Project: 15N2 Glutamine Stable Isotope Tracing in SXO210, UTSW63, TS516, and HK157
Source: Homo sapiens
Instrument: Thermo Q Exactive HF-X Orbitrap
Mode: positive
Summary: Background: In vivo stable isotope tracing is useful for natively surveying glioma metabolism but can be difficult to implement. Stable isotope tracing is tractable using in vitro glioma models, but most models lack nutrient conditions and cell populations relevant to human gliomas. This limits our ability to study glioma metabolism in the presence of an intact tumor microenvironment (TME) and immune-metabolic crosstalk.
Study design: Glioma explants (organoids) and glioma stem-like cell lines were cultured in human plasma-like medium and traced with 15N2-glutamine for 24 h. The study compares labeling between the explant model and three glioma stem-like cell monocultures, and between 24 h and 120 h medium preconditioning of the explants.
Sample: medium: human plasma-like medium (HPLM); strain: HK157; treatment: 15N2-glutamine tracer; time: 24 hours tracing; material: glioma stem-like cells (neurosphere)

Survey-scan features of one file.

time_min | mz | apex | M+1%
13.56 | 190.071 | 4.2e4 | -
13.56 | 818.730 | 2.7e4 | -
13.56 | 213.075 | 2.7e4 | -
13.56 | 204.098 | 2.6e4 | -
13.58 | 378.900 | 9.2e4 | -
13.58 | 296.925 | 7.6e4 | -
13.58 | 177.123 | 6.6e4 | -
13.58 | 339.970 | 5.2e4 | -
13.58 | 398.850 | 4.1e4 | -
13.58 | 454.857 | 2.8e4 | -
13.60 | 175.163 | 1.5e5 | -
13.60 | 281.967 | 1.5e5 | -
13.60 | 257.932 | 1.1e5 | -
13.60 | 448.116 | 6.9e4 | -
13.60 | 496.867 | 6.3e4 | -
13.60 | 376.899 | 5.9e4 | -
13.60 | 310.201 | 5.7e4 | -
13.60 | 376.837 | 5.3e4 | -
13.60 | 262.888 | 5.2e4 | -
13.60 | 434.867 | 4.2e4 | -
13.60 | 139.050 | 3.0e4 | -
13.60 | 83.061 | 2.9e4 | -
13.60 | 235.056 | 2.6e4 | -
13.60 | 98.919 | 2.5e4 | -
13.62 | 335.944 | 2.1e5 | -
13.62 | 175.077 | 1.7e5 | -
13.62 | 257.967 | 1.4e5 | -
13.62 | 314.917 | 1.1e5 | -
13.62 | 183.061 | 7.3e4 | -
13.62 | 376.936 | 7.1e4 | -
13.62 | 75.056 | 6.0e4 | -
13.62 | 391.876 | 5.2e4 | -
13.62 | 311.134 | 5.1e4 | -
13.62 | 403.179 | 5.1e4 | -
13.62 | 352.971 | 4.4e4 | -
13.62 | 300.860 | 3.4e4 | -
13.62 | 157.097 | 3.0e4 | -
13.64 | 104.107 | 9.5e4 | -
13.64 | 372.100 | 5.3e4 | -
13.64 | 262.977 | 4.9e4 | -
13.64 | 237.115 | 4.6e4 | -
13.64 | 195.122 | 3.8e4 | -
13.64 | 299.943 | 3.6e4 | -
13.64 | 315.066 | 2.8e4 | -
13.64 | 175.110 | 2.6e4 | -
13.64 | 528.809 | 2.4e4 | -
13.64 | 239.139 | 2.1e4 | -
13.66 | 175.133 | 5.9e4 | -
13.66 | 668.815 | 4.2e4 | -
13.66 | 352.936 | 3.8e4 | -
13.66 | 356.892 | 3.2e4 | -
13.66 | 214.983 | 2.9e4 | -
13.68 | 97.040 | 7.3e4 | -
13.68 | 495.882 | 6.1e4 | -
13.68 | 146.081 | 5.3e4 | -
13.68 | 290.268 | 3.7e4 | -
13.68 | 318.933 | 3.5e4 | -
13.68 | 121.101 | 3.5e4 | -
13.68 | 456.811 | 2.5e4 | -
13.68 | 139.061 | 2.3e4 | -
13.69 | 100.039 | 4.8e4 | -
13.69 | 147.076 | 4.1e4 | -
13.69 | 158.012 | 4.1e4 | -
13.69 | 511.856 | 2.6e4 | -
13.69 | 480.852 | 2.5e4 | -
13.69 | 330.072 | 2.5e4 | -
13.71 | 552.833 | 4.0e4 | -
13.71 | 221.071 | 3.3e4 | -
13.71 | 185.987 | 3.1e4 | -
13.71 | 213.123 | 2.4e4 | -
13.73 | 353.955 | 1.2e5 | -
13.73 | 117.102 | 5.1e4 | -
13.73 | 89.107 | 4.7e4 | -
13.73 | 454.877 | 4.3e4 | -
13.73 | 223.081 | 4.2e4 | -
13.73 | 334.911 | 3.6e4 | -
13.73 | 139.050 | 3.0e4 | -
13.73 | 372.866 | 2.4e4 | -
13.73 | 120.047 | 2.2e4 | -
13.75 | 111.055 | 8.7e4 | -
13.75 | 706.768 | 4.4e4 | -
13.75 | 338.908 | 4.3e4 | -
13.75 | 85.051 | 2.8e4 | -
13.75 | 115.095 | 2.5e4 | -
13.75 | 159.112 | 2.2e4 | -
13.77 | 452.879 | 2.7e5 | -
13.77 | 464.142 | 1.9e5 | 31
13.77 | 164.092 | 4.0e4 | -
13.77 | 107.085 | 3.2e4 | -
13.77 | 186.081 | 3.1e4 | -
13.77 | 172.096 | 2.9e4 | -
13.77 | 118.110 | 2.8e4 | -
13.79 | 297.959 | 6.9e4 | -
13.79 | 114.055 | 5.9e4 | -
13.79 | 674.762 | 3.7e4 | -
13.79 | 314.146 | 3.6e4 | -
13.79 | 237.993 | 3.4e4 | -
13.79 | 382.876 | 3.3e4 | -
13.79 | 419.315 | 3.2e4 | -
13.79 | 158.922 | 3.0e4 | -
13.79 | 163.037 | 2.7e4 | -
13.81 | 165.051 | 1.3e5 | -
13.81 | 307.018 | 4.9e4 | -
13.81 | 300.961 | 3.4e4 | -
13.81 | 115.086 | 3.1e4 | -
13.81 | 269.099 | 2.6e4 | -
13.81 | 167.110 | 2.4e4 | -
13.83 | 352.921 | 9.6e4 | -
13.83 | 377.934 | 5.8e4 | -
13.83 | 220.966 | 5.0e4 | -
13.83 | 383.217 | 3.1e4 | -
13.83 | 222.087 | 3.0e4 | -
13.83 | 214.984 | 3.0e4 | -
13.83 | 178.986 | 2.7e4 | -
13.83 | 294.876 | 2.5e4 | -
13.83 | 178.035 | 2.2e4 | -
13.85 | 392.874 | 5.8e4 | -
13.85 | 113.071 | 5.4e4 | -
13.85 | 432.887 | 3.9e4 | -
13.85 | 299.923 | 3.6e4 | -
13.85 | 180.904 | 2.6e4 | -
13.85 | 416.855 | 2.2e4 | -
13.85 | 420.923 | 2.1e4 | -
13.87 | 74.061 | 9.0e4 | -
13.87 | 293.004 | 8.9e4 | -
13.87 | 153.063 | 6.0e4 | -
13.87 | 245.071 | 5.1e4 | -
13.87 | 194.102 | 2.8e4 | -
13.87 | 517.865 | 2.4e4 | -
13.89 | 375.937 | 3.3e5 | -
13.89 | 468.853 | 2.4e5 | -
13.89 | 136.062 | 1.8e5 | -
13.89 | 208.118 | 1.3e5 | -
13.89 | 257.038 | 1.1e5 | -
13.89 | 382.044 | 8.3e4 | -
13.89 | 357.980 | 5.5e4 | -
13.89 | 281.050 | 3.4e4 | -
13.89 | 370.121 | 3.3e4 | -
13.89 | 412.888 | 3.0e4 | -
13.89 | 486.826 | 2.3e4 | -
13.91 | 258.022 | 9.8e4 | -
13.91 | 334.960 | 8.9e4 | -
13.91 | 105.042 | 3.6e4 | -
13.91 | 510.822 | 2.4e4 | -
13.93 | 187.126 | 4.8e4 | -
13.93 | 316.949 | 4.6e4 | -
13.93 | 345.086 | 4.4e4 | -
13.93 | 526.812 | 4.3e4 | -
13.93 | 112.075 | 2.8e4 | -
13.93 | 228.196 | 2.3e4 | -
13.93 | 115.050 | 2.2e4 | -
13.95 | 97.065 | 3.4e4 | -
13.95 | 171.132 | 3.1e4 | -
13.97 | 355.069 | 7.8e4 | -
13.97 | 194.997 | 3.0e4 | -
13.97 | 319.931 | 2.4e4 | -
13.97 | 168.946 | 2.3e4 | -
13.99 | 293.934 | 7.3e4 | -
13.99 | 179.990 | 4.4e4 | -
13.99 | 134.117 | 2.9e4 | -
13.99 | 144.982 | 2.8e4 | -
14.01 | 136.061 | 1.7e5 | -
14.01 | 317.934 | 1.4e5 | -
14.01 | 101.071 | 9.4e4 | -
14.01 | 572.826 | 6.8e4 | -
14.01 | 90.074 | 6.3e4 | -
14.01 | 138.058 | 5.7e4 | -
14.01 | 556.853 | 5.5e4 | -
14.01 | 434.866 | 3.0e4 | -
14.01 | 438.884 | 2.9e4 | -
14.01 | 94.045 | 2.8e4 | -
14.03 | 370.981 | 5.3e4 | -
14.03 | 335.015 | 5.3e4 | -
14.03 | 233.967 | 5.1e4 | -
14.03 | 360.864 | 4.0e4 | -
14.03 | 159.113 | 2.9e4 | -
14.03 | 317.005 | 2.1e4 | -
14.03 | 276.907 | 2.1e4 | -
14.05 | 224.824 | 6.8e4 | -
14.05 | 274.944 | 3.8e4 | -
14.05 | 786.782 | 3.6e4 | -
14.05 | 157.097 | 3.3e4 | -
14.05 | 110.060 | 3.1e4 | -
14.05 | 120.023 | 3.1e4 | -
14.05 | 276.977 | 2.2e4 | -
14.06 | 126.055 | 6.2e4 | -
14.06 | 570.789 | 5.4e4 | -
14.06 | 376.971 | 5.2e4 | -
14.06 | 588.800 | 3.1e4 | -
14.06 | 432.084 | 3.1e4 | -
14.06 | 224.063 | 3.0e4 | -
14.06 | 112.112 | 2.5e4 | -
14.06 | 818.730 | 2.3e4 | -
14.08 | 77.071 | 5.0e4 | -
14.08 | 690.795 | 4.2e4 | -
14.08 | 150.027 | 3.2e4 | -
14.08 | 294.918 | 2.8e4 | -
14.08 | 133.097 | 2.3e4 | -
14.10 | 385.152 | 9.8e4 | -
14.10 | 185.050 | 5.4e4 | -
14.10 | 122.078 | 5.0e4 | -
14.10 | 454.906 | 3.3e4 | -
14.10 | 275.923 | 2.1e4 | -
14.12 | 122.078 | 6.9e4 | -
14.12 | 265.007 | 4.6e4 | -
14.12 | 168.946 | 3.0e4 | -
14.12 | 542.814 | 2.8e4 | -
14.12 | 115.095 | 2.1e4 | -
14.14 | 112.087 | 1.3e5 | -
14.14 | 315.970 | 1.0e5 | -
14.14 | 163.018 | 7.8e4 | -
14.14 | 111.091 | 6.5e4 | -
14.14 | 810.741 | 4.2e4 | -
14.14 | 337.941 | 3.8e4 | -
14.14 | 494.848 | 3.4e4 | -
14.14 | 336.928 | 2.5e4 | -
14.14 | 172.975 | 2.5e4 | -
14.14 | 372.071 | 2.3e4 | -
14.14 | 533.838 | 2.3e4 | -
14.16 | 393.947 | 2.3e5 | -
14.16 | 189.073 | 1.6e5 | -
14.16 | 454.814 | 9.9e4 | -
14.16 | 293.988 | 8.5e4 | -
14.16 | 122.106 | 7.0e4 | -
14.16 | 802.756 | 5.1e4 | -
14.16 | 558.788 | 4.3e4 | -
14.16 | 219.026 | 3.9e4 | -
14.16 | 262.110 | 3.9e4 | -
14.16 | 122.088 | 3.4e4 | -
14.16 | 186.081 | 3.4e4 | -
14.16 | 296.102 | 3.3e4 | -
14.16 | 239.106 | 3.2e4 | -
14.16 | 180.904 | 2.9e4 | -
14.16 | 395.944 | 2.9e4 | -
14.16 | 171.132 | 2.7e4 | -
14.16 | 277.974 | 2.5e4 | -
14.16 | 273.960 | 2.3e4 | -
14.18 | 311.944 | 1.2e5 | -
14.18 | 222.985 | 4.1e4 | -
14.18 | 674.762 | 2.7e4 | -
14.18 | 381.079 | 2.6e4 | -
14.18 | 438.884 | 2.4e4 | -
14.20 | 203.052 | 1.7e5 | -
14.20 | 160.097 | 3.6e4 | -
14.20 | 121.101 | 2.7e4 | -
14.22 | 221.084 | 3.3e5 | -
14.22 | 463.145 | 3.1e5 | -
14.22 | 275.978 | 2.1e5 | -
14.22 | 223.063 | 1.6e5 | -
14.22 | 239.027 | 1.0e5 | -
14.22 | 346.981 | 7.3e4 | -
14.22 | 190.071 | 3.7e4 | -
14.22 | 365.105 | 3.7e4 | -
14.22 | 185.987 | 3.2e4 | -
14.22 | 455.814 | 3.1e4 | -
14.22 | 223.000 | 3.1e4 | -
14.22 | 250.038 | 2.6e4 | -
14.22 | 97.065 | 2.3e4 | -
14.22 | 658.789 | 2.2e4 | -
14.22 | 84.064 | 2.2e4 | -
14.24 | 240.011 | 3.1e5 | -
14.24 | 280.983 | 1.3e5 | -
14.24 | 240.995 | 3.5e4 | -
14.24 | 392.910 | 2.8e4 | -
14.24 | 545.997 | 2.8e4 | -
14.24 | 82.945 | 2.1e4 | -
14.26 | 470.788 | 5.9e4 | -
14.26 | 199.999 | 3.1e4 | -
14.26 | 293.097 | 2.1e4 | -
14.28 | 299.061 | 4.5e4 | -
14.28 | 145.008 | 4.3e4 | -
14.28 | 341.017 | 3.9e4 | -
14.28 | 386.153 | 3.0e4 | -
14.28 | 373.954 | 2.2e4 | -
14.28 | 141.066 | 2.1e4 | -
14.30 | 225.042 | 8.9e4 | -
14.30 | 119.081 | 6.1e4 | -
14.30 | 125.107 | 3.7e4 | -
14.30 | 434.867 | 3.6e4 | -
14.30 | 330.072 | 3.3e4 | -
14.30 | 422.863 | 2.8e4 | -
14.30 | 240.094 | 2.5e4 | -
14.32 | 298.943 | 3.3e5 | -
14.32 | 447.115 | 2.6e5 | -
14.32 | 128.070 | 5.7e4 | -
14.32 | 75.056 | 5.6e4 | -
14.32 | 232.061 | 4.8e4 | -
14.32 | 200.058 | 4.6e4 | -
14.32 | 252.049 | 3.4e4 | -
14.32 | 454.857 | 3.1e4 | -
14.32 | 404.176 | 2.9e4 | -
14.32 | 300.861 | 2.4e4 | -
14.32 | 149.060 | 2.2e4 | -
14.34 | 150.112 | 3.5e5 | -
14.34 | 123.055 | 3.1e5 | -
14.34 | 298.993 | 1.2e5 | -
14.34 | 162.076 | 5.5e4 | -
14.34 | 251.054 | 3.7e4 | -
14.34 | 215.027 | 3.5e4 | -
14.34 | 365.206 | 3.0e4 | -
14.34 | 268.132 | 3.0e4 | -
14.34 | 82.026 | 2.9e4 | -
14.34 | 105.074 | 2.7e4 | -
14.34 | 676.799 | 2.6e4 | -
14.34 | 239.138 | 2.5e4 | -
14.36 | 205.048 | 1.4e5 | -
14.36 | 143.039 | 9.0e4 | -
14.36 | 145.097 | 5.8e4 | -
14.36 | 180.086 | 4.5e4 | -
14.36 | 72.044 | 3.5e4 | -
14.36 | 263.081 | 3.3e4 | -
14.36 | 139.050 | 2.5e4 | -
14.36 | 127.050 | 2.1e4 | -
14.38 | 402.179 | 1.6e5 | -
14.38 | 161.050 | 1.3e5 | -
14.38 | 202.068 | 3.7e4 | -
14.38 | 510.838 | 3.4e4 | -
14.38 | 383.216 | 3.3e4 | -
14.38 | 81.045 | 3.3e4 | -
14.38 | 169.133 | 2.7e4 | -
14.38 | 280.003 | 2.7e4 | -
14.38 | 416.913 | 2.6e4 | -
14.38 | 513.893 | 2.5e4 | -
14.38 | 200.103 | 2.1e4 | -
14.40 | 122.084 | 7.6e4 | -
14.40 | 124.039 | 5.2e4 | -
14.40 | 461.899 | 5.0e4 | -
14.40 | 297.082 | 3.7e4 | -
14.40 | 331.944 | 3.6e4 | -
14.40 | 144.982 | 2.9e4 | -
14.40 | 109.101 | 2.9e4 | -
14.40 | 204.098 | 2.8e4 | -
14.40 | 105.042 | 2.7e4 | -
14.40 | 294.918 | 2.4e4 | -
14.42 | 149.045 | 4.0e4 | -
14.42 | 276.977 | 2.8e4 | -
14.42 | 136.076 | 2.1e4 | -
14.42 | 209.164 | 2.1e4 | -
14.44 | 74.060 | 2.9e5 | -
14.44 | 180.044 | 5.6e4 | -
14.44 | 197.017 | 5.5e4 | -
14.44 | 316.955 | 4.8e4 | -
14.44 | 418.892 | 3.8e4 | -
14.44 | 122.096 | 3.5e4 | -
14.44 | 88.021 | 2.9e4 | -
14.44 | 228.195 | 2.8e4 | -
14.44 | 112.075 | 2.7e4 | -
14.44 | 115.050 | 2.1e4 | -
14.45 | 317.988 | 8.1e4 | -
14.45 | 74.097 | 6.8e4 | -
14.45 | 122.107 | 5.9e4 | -
14.45 | 388.992 | 4.2e4 | -
14.45 | 186.039 | 3.9e4 | -
14.45 | 148.097 | 2.7e4 | -
14.45 | 150.026 | 2.2e4 | -
14.45 | 517.864 | 2.2e4 | -
14.47 | 198.001 | 2.4e5 | -
14.47 | 144.023 | 1.9e5 | -
14.47 | 369.121 | 1.1e5 | 21
14.47 | 248.035 | 9.5e4 | -
14.47 | 216.011 | 9.0e4 | -
14.47 | 315.079 | 8.0e4 | -
14.47 | 554.815 | 7.2e4 | -
14.47 | 140.002 | 6.5e4 | -
14.47 | 144.065 | 4.5e4 | -
14.47 | 139.111 | 4.5e4 | -
14.47 | 394.947 | 3.9e4 | -
14.47 | 145.008 | 3.3e4 | -
14.47 | 240.094 | 3.2e4 | -
14.47 | 224.063 | 2.8e4 | -
14.47 | 398.850 | 2.1e4 | -
14.49 | 179.060 | 2.0e5 | -
14.49 | 430.087 | 1.5e5 | -
14.49 | 187.037 | 1.5e5 | -
14.49 | 264.011 | 1.3e5 | -
14.49 | 224.822 | 6.3e4 | -
14.49 | 373.097 | 3.8e4 | -
14.49 | 96.928 | 2.2e4 | -
14.56 | 98.071 | 1.8e5 | -
14.70 | 81.070 | 2.3e5 | -
14.74 | 73.047 | 3.9e4 | -
14.78 | 81.070 | 3.6e5 | -
14.80 | 149.045 | 1.7e5 | -
14.80 | 81.045 | 1.6e5 | -
14.80 | 84.081 | 8.6e4 | -
14.82 | 221.089 | 3.5e4 | -
14.82 | 221.092 | 3.0e4 | -
14.82 | 224.821 | 2.2e4 | -
14.92 | 132.077 | 9.2e4 | -
14.92 | 147.076 | 6.4e4 | -
14.92 | 148.060 | 2.4e4 | -
14.94 | 116.070 | 3.2e4 | -
15.02 | 186.034 | 2.0e5 | -
15.02 | 81.045 | 1.9e5 | -
15.02 | 84.081 | 1.2e5 | -
15.02 | 124.087 | 1.0e5 | -
15.02 | 123.079 | 3.3e4 | -
15.02 | 133.086 | 2.9e4 | -
15.06 | 239.102 | 2.2e4 | -
15.11 | 133.086 | 3.2e4 | -
